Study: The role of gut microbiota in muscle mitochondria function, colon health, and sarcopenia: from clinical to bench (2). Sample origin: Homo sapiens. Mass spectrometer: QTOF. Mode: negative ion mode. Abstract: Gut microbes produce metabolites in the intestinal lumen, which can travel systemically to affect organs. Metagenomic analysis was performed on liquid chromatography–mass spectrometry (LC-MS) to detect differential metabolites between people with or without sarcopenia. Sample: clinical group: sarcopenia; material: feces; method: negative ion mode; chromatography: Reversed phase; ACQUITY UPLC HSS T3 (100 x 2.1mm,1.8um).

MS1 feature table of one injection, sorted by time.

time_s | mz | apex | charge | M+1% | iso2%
215 | 89.007 | 3.5e2 | - | - | -
215 | 256.821 | 2.9e2 | - | - | -
216 | 983.991 | 3.0e2 | - | - | -
216 | 217.851 | 3.8e2 | - | - | -
217 | 241.144 | 3.7e2 | - | - | -
217 | 844.385 | 3.4e2 | - | - | -
217 | 184.881 | 3.3e2 | - | - | -
217 | 121.029 | 1.7e3 | - | - | -
217 | 605.336 | 9.4e2 | - | - | -
217 | 361.140 | 7.9e2 | - | - | -
217 | 271.948 | 4.8e2 | - | - | -
217 | 581.293 | 4.3e2 | - | - | -
218 | 358.197 | 4.7e2 | - | - | -
218 | 214.879 | 2.8e2 | - | - | -
218 | 363.941 | 2.7e2 | - | - | -
218 | 217.108 | 4.2e2 | - | - | -
218 | 186.882 | 2.5e2 | - | - | -
218 | 201.025 | 2.4e2 | - | - | -
219 | 598.355 | 1.8e3 | 1 | 35 | -
219 | 552.207 | 5.5e2 | - | - | -
219 | 119.053 | 1.6e3 | - | - | -
219 | 323.160 | 1.0e3 | - | - | -
219 | 386.155 | 3.4e2 | - | - | -
220 | 146.024 | 3.5e2 | - | - | -
220 | 610.206 | 1.7e3 | 1 | 25 | -
220 | 547.210 | 9.7e2 | - | - | -
220 | 357.122 | 7.1e2 | - | - | -
220 | 384.140 | 6.9e2 | - | - | -
220 | 379.179 | 4.9e2 | - | - | -
220 | 136.077 | 4.4e2 | - | - | -
220 | 955.967 | 3.4e2 | - | - | -
220 | 113.989 | 2.8e2 | - | - | -
221 | 259.145 | 6.6e2 | - | - | -
221 | 583.187 | 5.3e2 | - | - | -
221 | 689.358 | 5.2e2 | - | - | -
221 | 256.822 | 3.0e2 | - | - | -
221 | 222.831 | 6.1e2 | - | - | -
222 | 243.898 | 5.7e2 | - | - | -
222 | 387.969 | 4.1e2 | - | - | -
222 | 291.989 | 3.4e2 | - | - | -
222 | 491.228 | 1.8e3 | 1 | 33 | -
222 | 269.952 | 7.6e2 | - | - | -
222 | 554.223 | 7.2e2 | - | - | -
222 | 184.098 | 6.6e2 | - | - | -
222 | 181.087 | 6.6e2 | - | - | -
222 | 351.994 | 3.5e2 | - | - | -
222 | 406.198 | 3.3e2 | - | - | -
223 | 146.966 | 1.3e3 | - | - | -
223 | 198.907 | 5.1e2 | - | - | -
223 | 527.203 | 5.0e2 | - | - | -
223 | 514.892 | 2.8e2 | - | - | -
223 | 649.363 | 8.4e2 | - | - | -
223 | 258.819 | 3.1e2 | - | - | -
224 | 625.318 | 5.0e2 | - | - | -
225 | 243.895 | 5.5e2 | - | - | -
225 | 206.082 | 5.6e2 | - | - | -
226 | 164.035 | 6.5e2 | - | - | -
226 | 261.134 | 5.0e2 | - | - | -
226 | 120.046 | 4.8e2 | - | - | -
226 | 111.082 | 4.6e2 | - | - | -
226 | 219.124 | 3.9e2 | - | - | -
226 | 229.108 | 3.4e2 | - | - | -
226 | 211.000 | 2.5e2 | - | - | -
227 | 133.033 | 7.1e2 | - | - | -
227 | 733.383 | 5.8e2 | - | - | -
227 | 78.959 | 3.2e2 | - | - | -
227 | 147.046 | 8.6e2 | - | - | -
227 | 223.843 | 7.6e2 | - | - | -
227 | 289.921 | 4.6e2 | - | - | -
227 | 157.863 | 3.7e2 | - | - | -
228 | 503.191 | 1.2e3 | 1 | 31 | -
228 | 197.903 | 5.9e2 | - | - | -
228 | 192.958 | 8.0e2 | - | - | -
228 | 119.947 | 3.4e2 | - | - | -
229 | 173.013 | 2.4e2 | - | - | -
229 | 93.035 | 9.0e2 | - | - | -
229 | 245.895 | 4.4e2 | - | - | -
229 | 225.112 | 3.4e2 | - | - | -
230 | 693.389 | 7.3e2 | - | - | -
230 | 256.821 | 3.8e2 | - | - | -
230 | 275.149 | 3.3e2 | - | - | -
230 | 279.864 | 2.3e2 | - | - | -
230 | 157.087 | 9.1e2 | - | - | -
230 | 99.082 | 6.0e2 | - | - | -
230 | 166.866 | 4.9e2 | - | - | -
230 | 201.025 | 2.9e2 | - | - | -
231 | 283.154 | 1.2e3 | - | - | -
231 | 268.953 | 2.8e2 | - | - | -
231 | 125.097 | 7.9e2 | - | - | -
232 | 361.222 | 6.3e2 | - | - | -
232 | 243.159 | 4.1e2 | - | - | -
232 | 187.098 | 3.3e2 | - | - | -
232 | 526.284 | 3.0e2 | - | - | -
232 | 331.121 | 1.5e3 | - | - | -
232 | 209.081 | 5.7e2 | - | - | -
232 | 231.123 | 5.6e2 | - | - | -
233 | 203.129 | 6.0e2 | - | - | -
233 | 166.833 | 2.6e2 | - | - | -
234 | 217.108 | 1.4e3 | - | - | -
234 | 233.092 | 9.2e2 | - | - | -
234 | 243.897 | 6.8e2 | - | - | -
234 | 461.108 | 4.1e2 | - | - | -
234 | 189.858 | 3.5e2 | - | - | -
234 | 737.416 | 7.6e2 | - | - | -
234 | 298.086 | 5.3e2 | - | - | -
234 | 184.883 | 3.9e2 | - | - | -
234 | 255.124 | 3.1e2 | - | - | -
234 | 279.864 | 2.3e2 | - | - | -
235 | 185.082 | 4.3e2 | - | - | -
235 | 1036.992 | 3.0e2 | - | - | -
235 | 211.000 | 2.7e2 | - | - | -
235 | 185.873 | 2.6e2 | - | - | -
235 | 119.037 | 2.5e2 | - | - | -
235 | 225.929 | 9.5e2 | - | - | -
235 | 194.956 | 3.1e2 | - | - | -
235 | 113.989 | 3.0e2 | - | - | -
236 | 268.953 | 2.7e2 | - | - | -
236 | 327.102 | 6.6e2 | - | - | -
237 | 258.819 | 2.6e2 | - | - | -
237 | 125.097 | 1.5e3 | - | - | -
237 | 209.949 | 9.2e2 | - | - | -
238 | 107.051 | 1.3e3 | - | - | -
238 | 579.171 | 5.7e2 | - | - | -
238 | 506.111 | 1.3e3 | 1 | 34 | -
238 | 209.081 | 8.1e2 | - | - | -
238 | 615.147 | 3.8e2 | - | - | -
238 | 253.827 | 2.8e2 | - | - | -
239 | 283.156 | 3.3e2 | - | - | -
239 | 323.161 | 1.6e3 | - | - | -
239 | 500.217 | 1.1e3 | - | - | -
239 | 489.212 | 1.1e3 | - | - | -
239 | 214.030 | 6.3e2 | - | - | -
239 | 552.207 | 6.3e2 | - | - | -
239 | 376.923 | 6.0e2 | - | - | -
239 | 320.906 | 5.8e2 | - | - | -
239 | 215.129 | 5.6e2 | - | - | -
240 | 298.946 | 6.7e2 | - | - | -
240 | 359.136 | 6.2e2 | - | - | -
240 | 136.077 | 5.6e2 | - | - | -
240 | 111.075 | 4.9e2 | - | - | -
240 | 261.161 | 4.6e2 | - | - | -
240 | 386.156 | 4.5e2 | - | - | -
240 | 317.034 | 4.3e2 | - | - | -
240 | 276.020 | 4.2e2 | - | - | -
240 | 525.188 | 3.2e2 | - | - | -
240 | 248.092 | 1.5e3 | - | - | -
240 | 305.150 | 1.1e3 | - | - | -
240 | 241.048 | 8.3e2 | - | - | -
240 | 238.074 | 8.2e2 | - | - | -
240 | 314.059 | 5.4e2 | - | - | -
240 | 300.943 | 4.9e2 | - | - | -
241 | 164.836 | 1.7e3 | - | - | -
241 | 329.102 | 1.7e3 | 1 | 21 | -
241 | 392.098 | 1.6e3 | 1 | 25 | -
241 | 217.851 | 4.2e2 | - | - | -
241 | 983.990 | 3.2e2 | - | - | -
241 | 241.107 | 3.0e2 | - | - | -
242 | 365.080 | 7.5e2 | - | - | -
242 | 193.050 | 5.9e2 | - | - | -
242 | 374.088 | 4.2e2 | - | - | -
242 | 359.086 | 3.3e2 | - | - | -
242 | 386.105 | 8.3e2 | - | - | -
242 | 387.238 | 4.9e2 | - | - | -
242 | 553.172 | 2.9e2 | - | - | -
242 | 198.907 | 2.8e2 | - | - | -
242 | 271.154 | 2.7e2 | - | - | -
243 | 575.241 | 4.6e2 | - | - | -
244 | 265.046 | 1.3e3 | - | - | -
244 | 638.237 | 7.7e2 | - | - | -
244 | 437.097 | 7.7e2 | - | - | -
244 | 160.040 | 6.0e2 | - | - | -
244 | 361.082 | 4.1e2 | - | - | -
244 | 520.087 | 4.1e2 | - | - | -
244 | 611.215 | 4.1e2 | - | - | -
244 | 382.899 | 3.8e2 | - | - | -
244 | 125.097 | 3.8e2 | - | - | -
244 | 438.100 | 3.7e2 | - | - | -
244 | 484.097 | 3.4e2 | - | - | -
244 | 145.086 | 3.0e2 | - | - | -
244 | 146.061 | 1.7e3 | - | - | -
244 | 174.056 | 1.5e3 | - | - | -
244 | 349.118 | 1.5e3 | 1 | 21 | -
244 | 423.119 | 1.5e3 | 1 | 25 | -
244 | 328.931 | 1.4e3 | - | - | -
244 | 421.103 | 1.2e3 | - | - | -
244 | 190.051 | 1.2e3 | - | - | -
244 | 130.066 | 1.2e3 | - | - | -
244 | 363.098 | 1.1e3 | - | - | -
244 | 236.056 | 9.7e2 | - | - | -
244 | 132.046 | 9.2e2 | - | - | -
244 | 330.928 | 8.9e2 | - | - | -
244 | 116.051 | 8.7e2 | - | - | -
244 | 304.121 | 8.2e2 | - | - | -
244 | 347.103 | 7.2e2 | - | - | -
244 | 234.041 | 6.9e2 | - | - | -
244 | 439.112 | 6.8e2 | - | - | -
244 | 405.108 | 6.6e2 | - | - | -
244 | 172.040 | 5.9e2 | - | - | -
244 | 365.112 | 5.1e2 | - | - | -
244 | 186.055 | 4.9e2 | - | - | -
